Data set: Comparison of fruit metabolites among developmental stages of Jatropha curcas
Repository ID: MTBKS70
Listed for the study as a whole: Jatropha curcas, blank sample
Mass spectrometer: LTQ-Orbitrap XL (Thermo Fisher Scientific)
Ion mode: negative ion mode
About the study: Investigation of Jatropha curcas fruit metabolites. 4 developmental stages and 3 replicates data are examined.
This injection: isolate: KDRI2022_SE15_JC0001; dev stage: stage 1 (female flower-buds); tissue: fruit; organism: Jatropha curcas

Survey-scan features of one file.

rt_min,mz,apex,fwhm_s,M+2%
26.67,737.358,1.7e5,18,-
26.70,387.165,3.9e5,28,-
26.73,565.249,8.2e5,9,-
26.73,1161.197,3.0e5,50,-
26.76,394.107,1.2e6,338,-
26.76,568.070,8.5e5,359,-
26.76,264.967,4.9e5,16,-
26.76,580.095,4.3e5,21,-
26.76,1179.208,4.2e5,21,30
26.76,266.964,2.9e5,12,-
26.76,589.100,2.4e5,25,-
26.76,112.985,1.6e5,99,-
26.79,507.207,3.0e5,11,-
26.82,623.139,2.0e5,11,-
26.82,495.149,1.4e5,11,-
26.85,365.136,2.8e5,9,-
26.88,447.222,2.4e5,11,-
26.88,796.330,1.8e5,9,-
26.88,636.164,1.5e5,11,-
26.91,350.051,1.4e5,12,-
26.93,613.118,1.9e5,12,-
26.99,691.258,1.4e5,9,-
27.02,629.105,1.8e5,11,-
27.08,708.142,3.5e5,9,-
27.08,599.232,3.1e5,11,-
27.08,1417.290,1.9e5,9,18
27.11,449.274,5.7e5,9,-
27.11,317.066,5.3e5,9,-
27.11,577.285,4.8e5,9,-
27.20,301.035,3.6e5,14,-
27.20,647.269,2.7e5,11,-
27.20,559.274,2.0e5,11,-
27.32,263.105,7.7e5,12,32
27.32,499.196,2.0e5,10,-
27.32,451.091,1.5e5,12,-
27.32,295.116,1.3e5,12,-
27.34,290.124,5.4e5,12,-
27.34,385.149,1.9e5,8,-
27.40,461.107,2.7e5,10,-
27.43,708.142,1.8e5,9,-
27.46,419.133,3.1e5,9,-
27.46,208.063,1.6e5,267,-
27.49,519.243,5.1e5,9,-
27.49,597.290,3.6e5,11,-
27.49,585.232,2.6e5,9,-
27.49,305.160,2.5e5,19,-
27.49,631.238,1.9e5,9,-
27.49,608.263,1.5e5,14,-
27.52,499.196,2.3e5,9,-
27.52,935.077,1.8e5,12,-
27.52,1449.790,1.8e5,354,-
27.55,571.050,5.5e5,11,-
27.58,345.170,1.5e5,11,-
27.64,505.227,5.8e5,12,-
27.67,595.144,1.9e5,11,-
27.67,754.376,1.4e5,9,-
27.70,707.134,4.6e5,11,-
27.70,1415.275,2.7e5,11,-
27.75,449.217,2.9e5,9,-
27.78,162.953,1.1e6,291,-
27.78,388.212,3.4e5,11,-
27.78,191.056,2.0e5,778,-
27.81,551.357,4.1e5,11,-
27.81,447.259,2.2e5,27,-
27.84,491.212,3.8e5,7,-
27.84,753.353,1.6e5,9,-
27.84,429.081,1.5e5,14,-
27.87,301.201,2.3e5,12,-
27.93,598.278,2.8e5,11,-
27.93,433.207,2.4e5,11,-
28.02,690.131,3.1e5,12,-
28.02,1381.269,2.0e5,11,32
28.02,483.243,1.6e5,12,-
28.02,185.118,1.4e5,23,-
28.05,247.154,3.1e5,21,-
28.05,477.233,2.5e5,9,-
28.05,689.410,1.9e5,9,-
28.08,463.123,2.3e5,9,-
28.08,545.128,1.5e5,11,-
28.11,211.133,4.1e5,21,-
28.11,631.237,1.4e5,9,-
28.14,491.212,2.6e5,9,-
28.14,241.107,1.6e5,11,-
28.23,361.186,1.7e5,11,-
28.29,417.175,1.5e5,9,-
28.35,483.243,9.2e5,9,-
28.35,437.238,1.6e5,9,-
28.38,1006.216,2.8e5,11,-
28.38,720.103,1.8e5,9,-
28.40,613.285,3.2e5,11,-
28.40,693.084,1.9e5,9,-
28.40,1315.225,1.8e5,7,-
28.49,333.061,4.2e5,9,-
28.49,636.164,3.2e5,12,-
28.49,350.051,2.4e5,11,-
28.49,507.024,2.0e5,9,-
28.49,583.044,1.8e5,12,-
28.52,230.986,1.2e6,16,-
28.52,543.316,1.2e6,9,4
28.52,294.981,1.1e6,14,-
